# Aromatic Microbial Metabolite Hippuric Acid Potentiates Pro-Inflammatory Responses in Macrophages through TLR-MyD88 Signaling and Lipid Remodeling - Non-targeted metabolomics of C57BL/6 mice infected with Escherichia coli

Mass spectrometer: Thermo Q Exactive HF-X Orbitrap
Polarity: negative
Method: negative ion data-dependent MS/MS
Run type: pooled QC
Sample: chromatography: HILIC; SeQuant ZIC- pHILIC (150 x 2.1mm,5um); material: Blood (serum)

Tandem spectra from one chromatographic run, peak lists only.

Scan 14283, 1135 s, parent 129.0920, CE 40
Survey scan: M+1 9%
54.337 | 23.5
57.291 | 23.3
63.401 | 25.4
63.850 | 30.3
91.354 | 29.2
129.092 | 100.0

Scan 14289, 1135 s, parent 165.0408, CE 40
74.991 | 10.6
121.029 | 59.5
136.054 | 7.5
149.010 | 100.0
165.041 | 22.2

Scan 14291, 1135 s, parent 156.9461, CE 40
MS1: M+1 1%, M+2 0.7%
78.959 | 100.0
156.946 | 74.2

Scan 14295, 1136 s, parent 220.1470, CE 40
55.044 | 1.8
145.051 | 1.2
148.053 | 5.2
205.124 | 27.8
205.145 | 1.6
220.148 | 100.0

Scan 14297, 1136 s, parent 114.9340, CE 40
71.050 | 4.4
97.871 | 3.5
97.931 | 28.0
114.934 | 100.0

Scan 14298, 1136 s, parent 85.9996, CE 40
51.031 | 13.9
51.142 | 14.9
51.781 | 15.1
75.800 | 17.2
86.000 | 100.0

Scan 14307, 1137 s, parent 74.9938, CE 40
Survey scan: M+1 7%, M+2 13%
59.967 | 45.5
63.169 | 4.1
63.502 | 3.8
74.993 | 100.0

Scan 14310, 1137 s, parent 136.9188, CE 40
71.926 | 80.3
81.966 | 90.5
93.035 | 100.0

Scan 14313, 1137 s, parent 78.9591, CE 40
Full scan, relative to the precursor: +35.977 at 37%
56.073 | 0.5
78.959 | 100.0

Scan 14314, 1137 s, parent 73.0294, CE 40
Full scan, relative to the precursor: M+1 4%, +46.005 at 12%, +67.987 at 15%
55.370 | 3.9
59.374 | 4.5
59.903 | 4.2
62.427 | 3.7
64.758 | 4.0
68.143 | 3.7
70.235 | 3.7
73.029 | 100.0

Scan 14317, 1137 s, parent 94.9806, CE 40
77.970 | 100.0
86.678 | 5.4

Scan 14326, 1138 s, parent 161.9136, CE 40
115.921 | 100.0
161.914 | 15.5

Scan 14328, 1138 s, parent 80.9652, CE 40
78.959 | 15.8
80.965 | 100.0

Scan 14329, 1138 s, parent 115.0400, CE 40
97.931 | 100.0

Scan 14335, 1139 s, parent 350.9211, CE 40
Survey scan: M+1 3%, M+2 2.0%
78.959 | 21.0
116.929 | 9.6
156.946 | 72.4
174.957 | 100.0

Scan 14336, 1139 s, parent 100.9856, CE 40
56.996 | 100.0
59.014 | 57.0
61.989 | 65.7

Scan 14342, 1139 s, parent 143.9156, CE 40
74.069 | 40.8
99.926 | 100.0
117.894 | 45.7

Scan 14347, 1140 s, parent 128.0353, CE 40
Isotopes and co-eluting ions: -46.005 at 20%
69.580 | 48.7
69.991 | 50.1
128.035 | 100.0

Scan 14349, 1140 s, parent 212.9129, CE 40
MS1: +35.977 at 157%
70.975 | 4.9
78.959 | 100.0
168.924 | 8.5
182.856 | 5.8
212.913 | 17.9

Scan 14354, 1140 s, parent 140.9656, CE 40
74.994 | 100.0
100.324 | 41.3
101.880 | 44.5

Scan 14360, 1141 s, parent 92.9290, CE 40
65.040 | 48.5
74.991 | 26.0
76.988 | 15.1
92.929 | 100.0

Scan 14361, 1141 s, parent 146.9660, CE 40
54.402 | 95.7
61.988 | 100.0
100.348 | 89.1
106.262 | 94.7

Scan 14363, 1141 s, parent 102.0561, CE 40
61.988 | 73.9
81.873 | 78.9
102.056 | 100.0

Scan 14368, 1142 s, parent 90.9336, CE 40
59.967 | 7.8
74.991 | 100.0
90.934 | 70.9

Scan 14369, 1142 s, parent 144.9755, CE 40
62.064 | 98.4
64.495 | 98.7
72.189 | 92.1
74.386 | 96.5
94.176 | 98.8
106.576 | 100.0
127.542 | 90.0

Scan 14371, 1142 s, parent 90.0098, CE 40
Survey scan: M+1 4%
52.782 | 2.2
70.918 | 2.4
90.010 | 100.0

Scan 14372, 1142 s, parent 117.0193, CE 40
99.926 | 100.0

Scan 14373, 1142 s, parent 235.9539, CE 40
57.888 | 10.6
61.988 | 100.0
153.106 | 11.2
190.113 | 11.7
221.151 | 81.9

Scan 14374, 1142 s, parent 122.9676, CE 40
64.004 | 94.0
66.772 | 100.0

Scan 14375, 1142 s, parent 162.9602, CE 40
56.996 | 48.3
58.903 | 6.0
94.989 | 6.7
116.921 | 100.0
122.968 | 36.4
133.066 | 8.4
140.978 | 8.4
145.891 | 18.3
